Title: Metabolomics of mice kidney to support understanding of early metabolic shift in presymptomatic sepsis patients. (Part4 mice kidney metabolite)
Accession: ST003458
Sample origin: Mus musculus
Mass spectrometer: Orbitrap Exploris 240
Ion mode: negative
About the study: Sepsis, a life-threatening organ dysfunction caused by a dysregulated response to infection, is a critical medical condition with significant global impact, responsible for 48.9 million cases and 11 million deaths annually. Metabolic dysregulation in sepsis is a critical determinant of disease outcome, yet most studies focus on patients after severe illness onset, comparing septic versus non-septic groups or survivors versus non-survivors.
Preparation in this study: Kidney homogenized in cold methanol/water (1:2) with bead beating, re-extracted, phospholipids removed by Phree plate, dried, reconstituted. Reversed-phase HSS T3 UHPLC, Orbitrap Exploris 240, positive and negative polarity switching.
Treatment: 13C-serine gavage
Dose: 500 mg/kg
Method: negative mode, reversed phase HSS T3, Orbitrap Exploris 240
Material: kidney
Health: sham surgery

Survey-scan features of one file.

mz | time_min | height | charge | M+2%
212.921 | 13.27 | 5.0e4 | - | -
173.876 | 13.29 | 5.6e4 | - | -
227.901 | 13.29 | 5.5e4 | - | -
304.915 | 13.29 | 5.2e4 | - | -
203.074 | 13.29 | 5.1e4 | - | -
274.859 | 13.29 | 4.9e4 | - | -
622.707 | 13.29 | 4.6e4 | - | -
102.942 | 13.29 | 4.1e4 | - | -
319.890 | 13.29 | 4.0e4 | - | -
290.890 | 13.29 | 3.9e4 | - | -
251.915 | 13.29 | 3.8e4 | - | -
274.960 | 13.29 | 3.8e4 | - | -
75.009 | 13.29 | 3.7e4 | - | -
338.874 | 13.30 | 2.9e5 | - | -
183.856 | 13.30 | 2.7e5 | - | -
201.859 | 13.30 | 2.6e5 | - | -
102.932 | 13.30 | 2.5e5 | - | -
219.951 | 13.30 | 1.8e5 | - | -
235.827 | 13.30 | 1.6e5 | - | -
223.901 | 13.30 | 1.5e5 | - | -
201.867 | 13.30 | 1.4e5 | - | -
158.939 | 13.30 | 1.4e5 | - | -
350.858 | 13.30 | 1.3e5 | - | -
142.929 | 13.30 | 1.3e5 | - | -
561.865 | 13.30 | 1.2e5 | - | -
114.949 | 13.30 | 1.1e5 | - | -
106.944 | 13.30 | 1.1e5 | - | -
147.947 | 13.30 | 1.1e5 | - | -
498.784 | 13.30 | 1.0e5 | - | -
175.962 | 13.30 | 1.0e5 | - | -
262.859 | 13.30 | 8.9e4 | - | -
297.864 | 13.30 | 8.8e4 | - | -
202.929 | 13.30 | 8.0e4 | - | -
265.148 | 13.30 | 5.5e4 | - | -
482.811 | 13.30 | 5.0e4 | - | -
369.877 | 13.30 | 4.9e4 | - | -
306.924 | 13.30 | 4.7e4 | - | -
89.941 | 13.30 | 4.7e4 | - | -
162.934 | 13.30 | 4.5e4 | - | -
321.872 | 13.30 | 4.2e4 | - | -
619.767 | 13.34 | 4.2e4 | - | -
398.887 | 13.34 | 3.8e4 | - | -
199.900 | 13.36 | 4.8e4 | - | -
747.692 | 13.38 | 4.1e4 | - | -
257.919 | 13.39 | 4.7e4 | - | -
557.871 | 13.39 | 3.9e4 | - | -
294.880 | 13.39 | 3.8e4 | - | -
308.864 | 13.40 | 4.5e4 | - | -
297.925 | 13.40 | 4.0e4 | - | -
325.907 | 13.40 | 3.8e4 | - | -
168.836 | 13.40 | 3.8e4 | - | -
426.103 | 13.40 | 3.6e4 | - | -
624.754 | 13.41 | 4.0e4 | - | -
188.888 | 13.44 | 3.9e4 | - | -
223.902 | 13.46 | 1.2e5 | - | -
92.920 | 13.46 | 4.7e4 | - | -
463.889 | 13.46 | 3.8e4 | - | -
349.903 | 13.47 | 4.8e4 | - | -
550.799 | 13.47 | 3.7e4 | - | -
411.881 | 13.48 | 5.7e4 | - | -
175.962 | 13.48 | 4.1e4 | - | -
594.838 | 13.48 | 3.9e4 | - | -
218.952 | 13.48 | 3.7e4 | - | -
304.915 | 13.51 | 6.0e4 | - | -
154.974 | 13.51 | 4.0e4 | - | -
168.836 | 13.56 | 3.8e4 | - | -
462.878 | 13.57 | 5.9e4 | - | -
544.819 | 13.58 | 4.1e4 | - | -
425.170 | 13.59 | 4.2e4 | - | -
146.884 | 13.59 | 4.0e4 | - | -
166.994 | 13.59 | 3.8e4 | - | -
120.908 | 13.60 | 4.2e4 | - | -
611.718 | 13.60 | 3.6e4 | - | -
210.867 | 13.61 | 4.2e4 | - | -
355.849 | 13.61 | 3.9e4 | - | -
672.780 | 13.62 | 3.7e4 | - | -
480.811 | 13.63 | 4.7e4 | - | -
304.914 | 13.65 | 6.0e4 | - | -
149.004 | 13.65 | 4.2e4 | - | -
489.826 | 13.65 | 3.8e4 | - | -
738.767 | 13.68 | 4.2e4 | - | -
175.961 | 13.69 | 4.9e4 | - | -
193.839 | 13.69 | 3.9e4 | - | -
464.803 | 13.69 | 3.8e4 | - | -
538.800 | 13.69 | 3.7e4 | - | -
219.951 | 13.70 | 1.1e5 | - | -
223.902 | 13.71 | 1.1e5 | - | -
289.895 | 13.71 | 4.8e4 | - | -
451.808 | 13.71 | 4.1e4 | - | -
519.778 | 13.71 | 3.6e4 | - | -
598.854 | 13.73 | 4.1e4 | - | -
793.690 | 13.74 | 3.8e4 | - | -
151.884 | 13.76 | 3.7e4 | - | -
201.859 | 13.78 | 5.2e4 | - | -
309.857 | 13.78 | 4.9e4 | - | -
227.796 | 13.78 | 3.9e4 | - | -
191.932 | 13.79 | 4.6e4 | - | -
325.833 | 13.82 | 5.2e4 | - | -
624.754 | 13.82 | 3.9e4 | - | -
672.780 | 13.82 | 3.8e4 | - | -
